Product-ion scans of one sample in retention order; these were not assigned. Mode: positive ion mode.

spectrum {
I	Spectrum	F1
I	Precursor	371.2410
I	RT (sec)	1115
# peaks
* 133.104, 100
* 175.160, 3
* 177.213, 90
* 195.206, 4
* 221.213, 32
* 222.225, 3
* 239.233, 5
* 265.238, 23
* 283.329, 42
* 309.330, 7
* 327.281, 32
* 328.216, 5
* 353.242, 23
* 354.208, 3
}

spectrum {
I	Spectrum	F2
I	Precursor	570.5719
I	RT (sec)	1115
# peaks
* 371.324, 40
* 372.406, 5
* 551.530, 4
* 553.423, 100
* 554.512, 30
}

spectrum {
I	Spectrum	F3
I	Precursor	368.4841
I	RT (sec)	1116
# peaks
* 121.129, 5
* 139.088, 7
* 147.145, 6
* 165.111, 6
* 175.204, 6
* 179.227, 7
* 193.180, 7
* 207.229, 11
* 221.254, 8
* 235.240, 10
* 333.323, 89
* 334.413, 4
* 351.387, 100
* 352.369, 5
}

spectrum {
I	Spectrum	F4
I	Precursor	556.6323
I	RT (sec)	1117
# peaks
* 177.178, 2
* 371.362, 100
* 372.339, 15
* 537.494, 4
* 538.690, 5
* 539.338, 39
* 540.349, 10
}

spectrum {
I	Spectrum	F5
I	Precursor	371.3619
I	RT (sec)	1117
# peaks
* 89.104, 44
* 133.104, 100
* 134.167, 6
* 175.106, 5
* 177.126, 84
* 178.213, 7
* 221.127, 33
* 265.280, 30
* 283.203, 44
* 284.211, 6
* 309.308, 8
* 327.181, 33
* 328.200, 7
* 353.330, 18
}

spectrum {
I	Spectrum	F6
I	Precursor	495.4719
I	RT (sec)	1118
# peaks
* 133.067, 43
* 177.194, 32
* 221.188, 25
* 227.262, 8
* 257.298, 35
* 265.186, 11
* 301.211, 59
* 302.306, 10
* 309.323, 12
* 327.235, 100
* 328.263, 12
* 389.257, 8
* 407.394, 25
* 451.452, 13
}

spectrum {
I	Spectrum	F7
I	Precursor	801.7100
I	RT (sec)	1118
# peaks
* 259.234, 25
* 345.161, 24
* 431.337, 23
* 517.266, 17
* 655.163, 15
* 697.740, 19
* 698.411, 19
* 707.106, 26
* 741.034, 40
* 749.707, 72
* 750.453, 100
* 765.622, 16
* 783.680, 41
* 784.469, 46
}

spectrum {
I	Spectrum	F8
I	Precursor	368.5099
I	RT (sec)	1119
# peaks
* 81.061, 4
* 109.111, 4
* 139.119, 5
* 153.140, 4
* 161.212, 6
* 175.210, 6
* 179.167, 7
* 193.188, 5
* 225.089, 3
* 269.229, 4
* 333.373, 83
* 350.414, 96
* 351.384, 100
* 352.350, 4
}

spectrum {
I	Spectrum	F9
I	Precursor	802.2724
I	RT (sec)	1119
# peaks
* 259.093, 21
* 345.095, 20
* 406.455, 16
* 431.193, 14
* 655.082, 14
* 698.056, 24
* 706.978, 15
* 740.771, 15
* 741.527, 23
* 749.962, 100
* 750.939, 28
* 783.407, 14
* 784.085, 36
* 784.958, 23
}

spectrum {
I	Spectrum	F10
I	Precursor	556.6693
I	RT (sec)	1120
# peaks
* 177.208, 2
* 371.315, 100
* 372.310, 18
* 537.494, 5
* 538.642, 5
* 539.371, 41
* 540.321, 11
}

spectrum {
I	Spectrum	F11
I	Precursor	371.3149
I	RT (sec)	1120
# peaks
* 89.126, 43
* 133.146, 100
* 175.188, 7
* 177.176, 92
* 178.181, 9
* 221.161, 31
* 239.302, 8
* 265.230, 27
* 283.296, 44
* 284.278, 6
* 309.278, 8
* 327.269, 35
* 353.258, 23
* 354.187, 4
}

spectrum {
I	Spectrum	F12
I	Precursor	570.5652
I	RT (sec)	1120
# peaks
* 371.292, 40
* 372.354, 7
* 551.537, 5
* 553.457, 100
* 554.417, 31
}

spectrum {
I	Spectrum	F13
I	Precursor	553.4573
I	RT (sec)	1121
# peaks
* 133.085, 10
* 177.226, 8
* 221.146, 5
* 265.170, 6
* 283.257, 5
* 309.343, 4
* 315.310, 4
* 327.387, 4
* 353.177, 4
* 371.277, 100
* 372.300, 11
* 465.403, 3
* 509.458, 3
* 533.516, 3
}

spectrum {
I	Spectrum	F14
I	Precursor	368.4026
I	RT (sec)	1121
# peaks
* 139.178, 5
* 151.170, 3
* 165.208, 7
* 171.174, 4
* 179.189, 7
* 203.234, 4
* 213.231, 3
* 217.070, 3
* 219.265, 3
* 251.183, 4
* 291.320, 3
* 315.370, 20
* 350.361, 72
* 351.334, 100
}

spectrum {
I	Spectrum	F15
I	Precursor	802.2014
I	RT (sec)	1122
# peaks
* 259.087, 24
* 345.217, 26
* 406.395, 23
* 431.319, 22
* 517.216, 22
* 698.080, 34
* 706.702, 16
* 741.080, 49
* 749.743, 100
* 750.349, 58
* 750.956, 47
* 783.728, 41
* 784.347, 37
* 785.044, 23
}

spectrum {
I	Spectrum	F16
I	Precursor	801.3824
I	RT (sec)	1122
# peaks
* 259.218, 25
* 345.253, 30
* 406.444, 24
* 431.276, 25
* 517.216, 18
* 638.416, 16
* 654.977, 12
* 698.009, 28
* 706.977, 24
* 741.032, 50
* 749.700, 79
* 750.486, 100
* 783.548, 44
* 784.429, 44
}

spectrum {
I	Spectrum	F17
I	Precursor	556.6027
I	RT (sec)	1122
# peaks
* 133.167, 2
* 177.219, 3
* 371.270, 100
* 372.321, 19
* 536.762, 4
* 537.452, 7
* 539.385, 58
* 540.432, 17
}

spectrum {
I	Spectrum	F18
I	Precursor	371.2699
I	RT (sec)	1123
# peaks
* 133.088, 100
* 134.144, 4
* 175.173, 5
* 177.190, 96
* 178.171, 13
* 221.217, 28
* 239.210, 5
* 265.165, 30
* 266.213, 6
* 283.261, 40
* 309.267, 10
* 327.305, 32
* 328.302, 7
* 353.255, 24
}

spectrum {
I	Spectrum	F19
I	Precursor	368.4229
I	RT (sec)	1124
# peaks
* 109.086, 5
* 149.134, 4
* 161.187, 4
* 167.134, 4
* 179.195, 8
* 181.053, 5
* 189.241, 8
* 193.161, 9
* 221.241, 11
* 235.151, 10
* 245.231, 4
* 249.215, 11
* 333.350, 99
* 350.428, 100
}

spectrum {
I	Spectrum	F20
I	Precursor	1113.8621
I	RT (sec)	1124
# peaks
* 311.359, 14
* 368.442, 11
* 783.925, 11
* 931.962, 11
* 949.473, 15
* 1077.732, 16
* 1090.640, 18
* 1091.575, 11
* 1093.560, 14
* 1094.755, 33
* 1095.714, 31
* 1096.716, 100
* 1111.180, 21
* 1111.982, 15
}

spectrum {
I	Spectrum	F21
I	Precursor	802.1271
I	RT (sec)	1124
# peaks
* 259.281, 21
* 345.185, 27
* 406.485, 15
* 431.215, 21
* 638.360, 14
* 697.785, 14
* 698.519, 18
* 706.933, 19
* 741.072, 42
* 742.142, 15
* 749.650, 76
* 750.555, 100
* 783.741, 40
* 784.616, 41
}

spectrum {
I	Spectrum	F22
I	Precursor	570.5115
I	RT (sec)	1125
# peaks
* 371.357, 34
* 372.443, 5
* 551.658, 4
* 553.453, 100
* 554.394, 32
}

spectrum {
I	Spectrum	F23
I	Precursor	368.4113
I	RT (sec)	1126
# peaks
* 97.128, 16
* 111.144, 10
* 125.067, 8
* 175.164, 4
* 189.138, 6
* 203.254, 6
* 231.248, 7
* 237.179, 5
* 255.318, 4
* 263.309, 7
* 333.361, 82
* 350.431, 85
* 351.305, 100
* 352.355, 7
}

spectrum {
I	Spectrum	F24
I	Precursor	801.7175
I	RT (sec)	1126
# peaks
* 259.208, 15
* 345.120, 18
* 368.445, 15
* 406.398, 13
* 431.138, 16
* 517.194, 12
* 698.021, 27
* 740.776, 16
* 741.526, 25
* 749.960, 100
* 750.942, 25
* 783.251, 12
* 784.176, 48
* 785.060, 17
}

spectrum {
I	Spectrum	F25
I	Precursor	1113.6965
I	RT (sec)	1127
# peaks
* 661.469, 19
* 742.521, 16
* 963.623, 24
* 1023.790, 17
* 1068.414, 19
* 1075.899, 27
* 1089.517, 24
* 1094.170, 61
* 1095.075, 17
* 1095.740, 91
* 1096.713, 100
* 1097.773, 16
* 1111.008, 58
* 1111.860, 43
}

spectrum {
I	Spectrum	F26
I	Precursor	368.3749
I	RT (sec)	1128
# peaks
* 81.114, 4
* 125.158, 10
* 153.049, 5
* 167.212, 6
* 171.191, 4
* 179.149, 7
* 185.203, 5
* 191.092, 4
* 203.245, 4
* 217.277, 5
* 223.256, 4
* 237.279, 7
* 245.202, 6
* 351.350, 100
}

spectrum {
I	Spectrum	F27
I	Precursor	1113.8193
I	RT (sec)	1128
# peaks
* 358.190, 8
* 368.380, 26
* 746.545, 9
* 850.820, 7
* 949.710, 12
* 962.936, 7
* 1052.611, 10
* 1075.752, 8
* 1077.057, 11
* 1094.188, 25
* 1095.654, 55
* 1096.756, 100
* 1110.851, 14
* 1111.870, 14
}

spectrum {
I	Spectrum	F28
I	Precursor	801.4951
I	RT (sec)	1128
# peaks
* 259.187, 14
* 345.239, 21
* 406.416, 10
* 431.209, 15
* 517.165, 16
* 697.748, 17
* 698.552, 24
* 706.941, 19
* 740.735, 21
* 741.372, 12
* 750.024, 100
* 750.956, 22
* 783.845, 27
* 784.533, 42
}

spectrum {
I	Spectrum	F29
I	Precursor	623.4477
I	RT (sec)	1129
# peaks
* 133.119, 24
* 177.190, 36
* 221.168, 21
* 265.307, 16
* 309.223, 17
* 341.314, 53
* 353.377, 15
* 371.314, 100
* 372.356, 13
* 385.341, 56
* 386.341, 11
* 535.473, 33
* 579.589, 26
* 580.614, 10
}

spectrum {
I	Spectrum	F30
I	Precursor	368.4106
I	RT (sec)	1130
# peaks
* 95.107, 5
* 111.053, 13
* 125.140, 7
* 139.123, 5
* 153.148, 5
* 189.218, 5
* 193.234, 7
* 203.259, 6
* 237.204, 4
* 249.311, 6
* 333.372, 67
* 334.363, 5
* 350.375, 77
* 351.395, 100
}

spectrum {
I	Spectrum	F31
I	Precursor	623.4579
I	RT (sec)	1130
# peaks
* 133.132, 26
* 177.171, 36
* 221.179, 20
* 265.126, 25
* 309.269, 13
* 341.255, 52
* 353.274, 13
* 371.339, 100
* 372.299, 11
* 385.368, 52
* 535.524, 33
* 536.588, 10
* 579.481, 24
* 580.568, 11
}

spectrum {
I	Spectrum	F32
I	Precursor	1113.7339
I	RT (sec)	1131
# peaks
* 283.255, 9
* 358.215, 9
* 1010.447, 11
* 1034.349, 11
* 1050.676, 8
* 1075.676, 13
* 1076.469, 16
* 1077.758, 8
* 1093.611, 10
* 1094.803, 26
* 1095.721, 47
* 1096.730, 100
* 1110.851, 11
* 1112.066, 20
}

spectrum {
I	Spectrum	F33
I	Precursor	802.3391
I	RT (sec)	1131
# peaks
* 259.269, 24
* 345.196, 33
* 406.477, 23
* 431.259, 23
* 517.276, 20
* 655.062, 16
* 697.613, 17
* 698.528, 27
* 706.936, 17
* 741.150, 40
* 749.699, 100
* 750.513, 98
* 783.758, 48
* 784.639, 47
}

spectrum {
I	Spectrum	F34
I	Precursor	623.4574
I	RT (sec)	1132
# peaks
* 133.077, 28
* 177.153, 34
* 221.251, 21
* 265.210, 20
* 309.269, 17
* 341.317, 53
* 342.313, 11
* 353.256, 10
* 371.243, 100
* 372.341, 15
* 385.235, 57
* 386.374, 10
* 535.509, 29
* 579.495, 27
}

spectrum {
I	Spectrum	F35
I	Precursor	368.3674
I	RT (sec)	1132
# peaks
* 151.118, 3
* 163.203, 3
* 175.181, 5
* 179.227, 7
* 183.177, 5
* 189.228, 4
* 195.098, 4
* 197.239, 4
* 203.217, 5
* 207.224, 7
* 249.258, 7
* 255.234, 3
* 291.366, 4
* 351.354, 100
}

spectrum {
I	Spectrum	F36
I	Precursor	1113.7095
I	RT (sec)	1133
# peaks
* 358.253, 24
* 676.021, 14
* 746.544, 19
* 857.864, 16
* 949.726, 22
* 1045.054, 16
* 1076.036, 21
* 1090.065, 18
* 1093.751, 23
* 1094.764, 52
* 1095.786, 73
* 1096.716, 100
* 1097.807, 15
* 1111.096, 18
}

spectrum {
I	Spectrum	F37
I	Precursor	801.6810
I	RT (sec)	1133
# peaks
* 259.057, 17
* 276.253, 12
* 345.168, 17
* 406.388, 21
* 431.195, 13
* 517.220, 16
* 698.146, 25
* 706.747, 17
* 740.862, 31
* 741.594, 17
* 749.981, 100
* 750.933, 22
* 783.864, 47
* 784.772, 29
}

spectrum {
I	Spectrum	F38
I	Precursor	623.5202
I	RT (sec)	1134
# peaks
* 133.096, 24
* 177.145, 31
* 221.220, 19
* 265.188, 23
* 309.246, 15
* 341.379, 53
* 353.259, 14
* 371.260, 100
* 372.280, 12
* 385.249, 57
* 535.507, 27
* 536.593, 11
* 579.489, 27
* 580.647, 9
}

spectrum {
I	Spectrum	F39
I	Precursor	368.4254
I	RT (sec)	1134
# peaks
* 95.121, 4
* 125.116, 6
* 153.124, 5
* 179.108, 8
* 185.151, 4
* 189.241, 5
* 207.230, 10
* 221.203, 6
* 226.935, 4
* 277.302, 6
* 333.359, 66
* 350.360, 69
* 351.413, 100
* 352.399, 6
}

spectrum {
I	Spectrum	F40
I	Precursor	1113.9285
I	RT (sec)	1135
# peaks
* 358.182, 12
* 451.155, 7
* 745.906, 11
* 963.491, 8
* 972.649, 7
* 1058.904, 8
* 1076.697, 15
* 1078.635, 7
* 1092.820, 11
* 1094.712, 20
* 1095.816, 51
* 1096.795, 100
* 1111.124, 27
* 1112.061, 21
}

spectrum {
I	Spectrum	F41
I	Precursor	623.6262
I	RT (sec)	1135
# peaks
* 177.112, 37
* 221.127, 20
* 265.187, 22
* 297.272, 11
* 309.250, 18
* 341.315, 54
* 342.356, 11
* 371.300, 100
* 372.334, 14
* 385.305, 52
* 386.423, 11
* 535.433, 36
* 536.591, 13
* 579.578, 31
}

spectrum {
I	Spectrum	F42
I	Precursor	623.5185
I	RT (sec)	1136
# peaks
* 133.103, 31
* 177.214, 41
* 221.145, 26
* 265.291, 25
* 309.206, 16
* 341.280, 64
* 353.300, 13
* 371.349, 100
* 372.379, 11
* 385.349, 56
* 386.371, 11
* 535.417, 45
* 536.471, 11
* 579.545, 29
}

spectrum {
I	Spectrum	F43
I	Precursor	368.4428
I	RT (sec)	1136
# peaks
* 111.133, 15
* 125.158, 8
* 135.164, 4
* 139.070, 6
* 153.072, 5
* 165.179, 9
* 189.237, 7
* 205.183, 5
* 211.181, 5
* 217.249, 5
* 333.378, 85
* 350.413, 79
* 351.376, 100
* 352.354, 6
}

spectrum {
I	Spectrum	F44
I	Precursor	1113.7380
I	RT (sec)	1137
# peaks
* 358.273, 38
* 728.022, 10
* 747.165, 18
* 917.576, 8
* 919.139, 10
* 1077.496, 26
* 1081.609, 17
* 1084.130, 11
* 1092.653, 21
* 1093.975, 41
* 1094.815, 35
* 1095.791, 83
* 1096.855, 100
* 1111.403, 55
}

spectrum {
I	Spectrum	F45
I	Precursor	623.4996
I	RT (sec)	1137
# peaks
* 133.132, 29
* 177.141, 32
* 221.186, 21
* 265.181, 24
* 309.262, 15
* 341.379, 57
* 353.421, 13
* 371.284, 100
* 372.425, 15
* 385.305, 50
* 386.401, 12
* 535.563, 39
* 536.593, 14
* 579.568, 29
}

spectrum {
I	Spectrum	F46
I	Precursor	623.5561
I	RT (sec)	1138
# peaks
* 177.165, 36
* 221.209, 21
* 265.214, 24
* 309.256, 15
* 341.316, 52
* 342.385, 10
* 353.354, 12
* 371.316, 100
* 372.284, 15
* 385.250, 49
* 386.438, 11
* 535.372, 31
* 536.541, 12
* 579.590, 26
}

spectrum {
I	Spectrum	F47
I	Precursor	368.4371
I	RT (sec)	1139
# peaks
* 97.095, 11
* 125.122, 8
* 139.160, 5
* 153.104, 5
* 165.174, 6
* 171.153, 5
* 185.184, 4
* 193.224, 10
* 217.184, 5
* 221.263, 11
* 235.290, 8
* 239.198, 4
* 350.425, 84
* 351.368, 100
}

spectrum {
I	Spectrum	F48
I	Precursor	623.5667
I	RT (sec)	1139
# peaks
* 133.152, 30
* 177.043, 37
* 265.240, 27
* 297.254, 9
* 309.247, 16
* 341.349, 66
* 353.307, 14
* 371.246, 100
* 372.385, 20
* 385.285, 61
* 386.215, 14
* 535.514, 40
* 536.494, 11
* 579.560, 36
}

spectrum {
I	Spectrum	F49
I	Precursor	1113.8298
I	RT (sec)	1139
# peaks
* 358.091, 25
* 743.002, 15
* 745.583, 13
* 746.500, 15
* 1054.872, 13
* 1066.983, 16
* 1092.900, 14
* 1094.253, 20
* 1094.889, 65
* 1095.627, 60
* 1096.665, 100
* 1097.519, 26
* 1110.988, 24
* 1111.789, 45
}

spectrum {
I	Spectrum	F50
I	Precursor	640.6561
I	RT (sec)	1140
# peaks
* 371.310, 5
* 621.616, 15
* 623.493, 100
* 624.491, 32
}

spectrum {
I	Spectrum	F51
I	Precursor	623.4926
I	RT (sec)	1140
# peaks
* 133.171, 31
* 177.154, 37
* 265.254, 26
* 283.248, 11
* 309.270, 14
* 341.366, 46
* 353.235, 14
* 371.285, 100
* 372.396, 19
* 385.264, 48
* 386.328, 13
* 535.455, 34
* 536.497, 10
* 579.541, 24
}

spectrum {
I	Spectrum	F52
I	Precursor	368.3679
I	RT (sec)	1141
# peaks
* 109.099, 5
* 139.070, 4
* 165.197, 3
* 171.141, 7
* 185.131, 5
* 189.233, 5
* 193.181, 11
* 205.224, 5
* 233.230, 5
* 245.209, 3
* 277.190, 5
* 333.325, 84
* 351.363, 100
* 352.423, 9
}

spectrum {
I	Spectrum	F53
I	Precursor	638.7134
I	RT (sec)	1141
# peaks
* 265.275, 2
* 341.408, 3
* 371.412, 6
* 621.499, 40
* 622.695, 17
* 623.554, 100
}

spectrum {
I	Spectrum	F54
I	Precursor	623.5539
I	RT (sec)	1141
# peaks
* 177.154, 31
* 221.211, 17
* 265.279, 23
* 309.255, 11
* 339.399, 11
* 341.394, 38
* 353.309, 10
* 371.413, 100
* 383.216, 9
* 385.342, 34
* 533.540, 14
* 535.549, 21
* 577.598, 9
* 579.609, 17
}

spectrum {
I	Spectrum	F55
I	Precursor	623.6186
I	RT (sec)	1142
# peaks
* 133.122, 29
* 177.182, 35
* 221.113, 21
* 265.219, 25
* 297.365, 14
* 309.242, 15
* 341.282, 54
* 342.419, 14
* 371.302, 100
* 372.383, 13
* 385.347, 56
* 535.447, 38
* 536.575, 11
* 579.549, 35
}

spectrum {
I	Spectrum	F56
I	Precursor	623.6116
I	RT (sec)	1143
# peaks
* 177.213, 30
* 221.206, 20
* 265.209, 18
* 283.251, 10
* 309.237, 16
* 339.324, 11
* 341.418, 33
* 353.390, 10
* 371.351, 100
* 372.401, 13
* 385.292, 36
* 386.369, 9
* 535.528, 24
* 579.570, 19
}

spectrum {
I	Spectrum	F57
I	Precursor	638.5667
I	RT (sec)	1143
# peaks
* 265.183, 2
* 339.395, 2
* 371.358, 6
* 621.494, 100
* 622.512, 36
* 623.472, 47
}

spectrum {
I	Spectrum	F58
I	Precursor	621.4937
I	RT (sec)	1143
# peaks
* 221.163, 15
* 265.266, 17
* 309.281, 14
* 339.304, 38
* 340.424, 6
* 353.337, 9
* 371.318, 100
* 372.404, 11
* 383.277, 31
* 427.242, 5
* 533.484, 24
* 534.494, 7
* 577.584, 27
* 578.537, 8
}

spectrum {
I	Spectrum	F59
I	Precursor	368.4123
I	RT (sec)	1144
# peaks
* 81.079, 3
* 111.117, 14
* 167.186, 5
* 203.200, 5
* 207.192, 8
* 219.218, 5
* 251.226, 6
* 255.208, 4
* 263.250, 6
* 291.364, 4
* 333.352, 69
* 334.401, 5
* 350.406, 98
* 351.419, 100
}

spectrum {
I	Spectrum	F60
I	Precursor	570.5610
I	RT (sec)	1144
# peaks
* 371.354, 18
* 372.309, 2
* 553.396, 100
* 554.454, 32
}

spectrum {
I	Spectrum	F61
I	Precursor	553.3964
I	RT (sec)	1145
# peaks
* 133.144, 15
* 177.167, 12
* 221.163, 8
* 265.147, 7
* 271.095, 5
* 283.233, 6
* 309.288, 5
* 315.228, 7
* 327.391, 6
* 353.232, 4
* 371.284, 100
* 372.344, 14
* 465.513, 8
* 509.444, 5
}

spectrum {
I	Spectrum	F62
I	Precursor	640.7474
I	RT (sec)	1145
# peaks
* 177.132, 3
* 341.236, 3
* 371.318, 8
* 385.346, 3
* 621.492, 58
* 622.518, 25
* 623.555, 100
* 624.560, 36
* 625.574, 2
}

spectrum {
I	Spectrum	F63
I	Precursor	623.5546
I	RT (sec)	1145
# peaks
* 133.143, 29
* 177.121, 31
* 221.251, 18
* 265.246, 21
* 309.166, 13
* 339.322, 19
* 341.373, 25
* 353.338, 14
* 371.290, 100
* 372.417, 16
* 385.319, 31
* 533.584, 17
* 535.588, 18
* 579.574, 16
}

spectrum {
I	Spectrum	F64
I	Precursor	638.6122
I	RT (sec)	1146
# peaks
* 339.265, 2
* 368.398, 2
* 371.362, 7
* 621.504, 100
* 622.530, 36
* 623.454, 39
}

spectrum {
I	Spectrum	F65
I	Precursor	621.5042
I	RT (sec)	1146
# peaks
* 133.141, 35
* 221.161, 21
* 265.222, 24
* 309.255, 10
* 327.328, 8
* 339.318, 53
* 353.268, 16
* 371.333, 100
* 372.385, 13
* 383.370, 42
* 533.471, 34
* 534.479, 10
* 577.593, 25
* 578.504, 7
}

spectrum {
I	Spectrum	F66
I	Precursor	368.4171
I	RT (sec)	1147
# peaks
* 97.093, 18
* 125.158, 10
* 175.208, 5
* 193.118, 12
* 203.219, 8
* 221.281, 10
* 235.278, 7
* 249.314, 9
* 267.334, 6
* 333.338, 91
* 334.675, 5
* 350.373, 96
* 351.363, 100
* 352.395, 8
}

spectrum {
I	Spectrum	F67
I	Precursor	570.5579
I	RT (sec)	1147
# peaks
* 371.331, 17
* 372.359, 3
* 551.638, 2
* 553.413, 100
* 554.419, 31
}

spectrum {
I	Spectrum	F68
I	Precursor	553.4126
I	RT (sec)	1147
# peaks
* 133.169, 15
* 177.172, 13
* 221.137, 11
* 265.201, 9
* 271.192, 5
* 283.283, 6
* 309.323, 5
* 315.184, 9
* 327.229, 5
* 353.271, 4
* 371.319, 100
* 372.311, 16
* 465.399, 8
* 509.530, 6
}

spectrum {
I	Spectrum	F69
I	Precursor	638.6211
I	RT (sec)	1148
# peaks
* 339.302, 3
* 368.440, 3
* 371.357, 6
* 621.498, 100
* 622.510, 35
* 623.524, 33
}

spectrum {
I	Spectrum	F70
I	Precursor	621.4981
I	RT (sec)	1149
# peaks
* 133.149, 25
* 177.154, 32
* 221.278, 17
* 265.278, 28
* 283.256, 12
* 309.328, 16
* 327.344, 10
* 339.279, 47
* 371.259, 100
* 372.305, 10
* 383.309, 34
* 533.394, 33
* 577.477, 23
* 578.525, 11
}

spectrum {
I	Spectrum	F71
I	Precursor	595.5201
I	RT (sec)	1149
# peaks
* 133.103, 38
* 177.214, 35
* 221.158, 24
* 265.107, 21
* 283.322, 11
* 309.305, 12
* 313.235, 54
* 353.312, 10
* 357.300, 43
* 358.243, 12
* 371.299, 100
* 372.309, 12
* 507.445, 42
* 551.512, 26
}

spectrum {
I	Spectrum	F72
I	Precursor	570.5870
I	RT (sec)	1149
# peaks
* 371.359, 18
* 372.414, 2
* 553.433, 100
* 554.478, 28
}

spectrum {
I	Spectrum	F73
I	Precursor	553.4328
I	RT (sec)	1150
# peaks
* 177.119, 14
* 183.153, 3
* 221.249, 11
* 265.155, 11
* 271.005, 5
* 283.203, 6
* 309.322, 5
* 315.268, 10
* 327.383, 5
* 353.319, 6
* 371.290, 100
* 372.345, 15
* 465.452, 8
* 509.434, 7
}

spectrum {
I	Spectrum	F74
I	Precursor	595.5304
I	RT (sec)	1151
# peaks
* 133.144, 33
* 221.204, 22
* 265.184, 32
* 283.218, 11
* 309.280, 18
* 313.258, 60
* 353.334, 13
* 357.293, 52
* 358.284, 11
* 371.317, 100
* 372.396, 14
* 507.473, 40
* 508.580, 10
* 551.445, 26
}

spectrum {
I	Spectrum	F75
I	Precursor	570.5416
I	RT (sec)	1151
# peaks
* 371.329, 17
* 372.236, 3
* 551.542, 2
* 553.447, 100
* 554.507, 32
}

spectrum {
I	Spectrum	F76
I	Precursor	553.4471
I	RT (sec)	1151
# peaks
* 133.156, 16
* 183.088, 4
* 221.103, 12
* 265.199, 10
* 271.150, 6
* 283.290, 7
* 309.163, 4
* 315.227, 10
* 327.252, 6
* 353.287, 6
* 371.324, 100
* 372.371, 16
* 465.392, 7
* 509.470, 6
}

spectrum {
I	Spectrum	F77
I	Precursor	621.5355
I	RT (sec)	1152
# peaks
* 133.157, 28
* 177.135, 36
* 221.176, 19
* 265.243, 20
* 283.232, 9
* 309.279, 14
* 327.304, 12
* 339.298, 47
* 353.391, 10
* 371.271, 100
* 372.417, 14
* 383.227, 26
* 533.484, 32
* 577.469, 23
}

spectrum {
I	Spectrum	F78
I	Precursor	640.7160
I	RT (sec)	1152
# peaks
* 177.220, 2
* 265.158, 2
* 309.343, 2
* 339.281, 2
* 341.368, 2
* 371.284, 8
* 621.551, 100
* 622.594, 42
* 623.547, 87
* 624.533, 29
}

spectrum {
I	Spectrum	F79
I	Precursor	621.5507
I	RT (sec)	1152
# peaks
* 221.126, 21
* 265.194, 19
* 283.300, 12
* 309.335, 16
* 327.312, 10
* 339.217, 34
* 340.373, 12
* 353.169, 9
* 371.276, 100
* 372.374, 12
* 383.321, 35
* 533.414, 22
* 534.486, 10
* 577.555, 30
}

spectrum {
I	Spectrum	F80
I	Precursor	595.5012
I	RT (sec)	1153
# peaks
* 133.131, 30
* 177.207, 40
* 221.171, 24
* 265.201, 22
* 283.331, 10
* 309.346, 14
* 313.257, 64
* 353.263, 13
* 357.287, 54
* 371.288, 100
* 372.343, 15
* 507.456, 37
* 551.506, 29
* 552.530, 10
}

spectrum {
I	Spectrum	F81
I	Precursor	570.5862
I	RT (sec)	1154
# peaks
* 371.332, 16
* 372.369, 3
* 551.500, 2
* 553.470, 100
* 554.512, 33
}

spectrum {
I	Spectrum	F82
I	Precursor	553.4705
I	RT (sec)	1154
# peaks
* 133.172, 18
* 177.111, 15
* 221.255, 11
* 265.204, 11
* 271.311, 5
* 283.204, 6
* 309.206, 5
* 315.281, 9
* 327.284, 6
* 353.384, 6
* 371.231, 100
* 372.376, 16
* 465.426, 12
* 509.413, 7
}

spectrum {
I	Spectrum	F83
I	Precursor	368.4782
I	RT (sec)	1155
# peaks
* 111.151, 14
* 123.126, 4
* 149.150, 5
* 167.219, 4
* 175.197, 7
* 189.138, 4
* 225.155, 4
* 237.273, 4
* 249.306, 6
* 251.179, 4
* 255.309, 4
* 349.821, 11
* 350.432, 100
* 351.340, 97
}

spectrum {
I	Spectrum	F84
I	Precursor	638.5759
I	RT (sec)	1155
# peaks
* 311.368, 6
* 339.363, 2
* 371.233, 6
* 619.449, 5
* 621.568, 100
* 622.587, 38
* 623.521, 18
}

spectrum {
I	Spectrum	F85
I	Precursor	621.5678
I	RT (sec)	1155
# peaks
* 177.175, 31
* 221.230, 20
* 265.194, 14
* 283.178, 8
* 309.156, 12
* 339.376, 33
* 340.415, 7
* 353.300, 10
* 371.260, 100
* 372.439, 12
* 383.191, 28
* 533.469, 18
* 534.613, 11
* 577.584, 21
}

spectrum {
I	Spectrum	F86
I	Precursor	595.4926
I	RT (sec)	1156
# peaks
* 133.169, 30
* 177.093, 33
* 221.239, 24
* 265.152, 27
* 309.238, 16
* 313.306, 50
* 353.321, 12
* 357.252, 55
* 358.372, 11
* 371.404, 100
* 372.385, 12
* 507.555, 42
* 551.516, 28
* 552.578, 10
}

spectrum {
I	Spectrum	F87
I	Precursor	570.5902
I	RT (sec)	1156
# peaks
* 371.331, 14
* 372.262, 2
* 550.879, 3
* 553.449, 100
* 554.468, 29
}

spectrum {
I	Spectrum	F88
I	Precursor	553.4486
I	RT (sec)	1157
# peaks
* 133.155, 18
* 177.199, 15
* 221.255, 14
* 265.251, 10
* 271.252, 7
* 283.210, 7
* 309.315, 7
* 315.245, 10
* 327.376, 6
* 353.322, 6
* 371.303, 100
* 372.405, 16
* 465.451, 11
* 509.421, 8
}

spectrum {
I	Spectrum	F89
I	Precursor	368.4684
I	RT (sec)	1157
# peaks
* 97.107, 15
* 111.099, 11
* 149.184, 5
* 153.169, 4
* 175.197, 5
* 183.105, 5
* 193.215, 7
* 197.243, 3
* 217.227, 3
* 223.200, 3
* 239.258, 5
* 333.363, 68
* 350.417, 100
* 351.358, 79
}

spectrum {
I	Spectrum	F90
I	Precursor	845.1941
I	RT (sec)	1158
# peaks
* 259.143, 25
* 345.206, 33
* 431.277, 29
* 517.237, 16
* 698.011, 18
* 740.861, 25
* 741.531, 26
* 749.994, 22
* 783.990, 35
* 785.092, 15
* 792.767, 66
* 793.513, 100
* 826.811, 41
* 827.569, 61
}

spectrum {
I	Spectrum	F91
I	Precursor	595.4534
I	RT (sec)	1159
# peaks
* 177.163, 36
* 221.238, 23
* 265.186, 24
* 269.290, 11
* 309.226, 19
* 313.363, 57
* 353.329, 14
* 357.234, 55
* 358.317, 11
* 371.315, 100
* 372.389, 13
* 463.490, 9
* 507.550, 36
* 551.478, 30
}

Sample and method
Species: Natrarchaeobius chitinivorans
Mass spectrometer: LTQ XL
Preparation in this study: Freeze-dried biomass extracted by modified Bligh-Dyer, redissolved in hexane:isopropanol:water, analysed by normal-phase HPLC-ion trap MS (LTQ XL).
Material: archaeal biomass lipid extract
Setting: hypersaline lake isolate
Study: Lipidome of archaea From Hypersaline Lakes2
Tags: amylolytic natronoarchaea, sulfur-respiring haloarchaea, hypersaline lakes, lipids, archaea
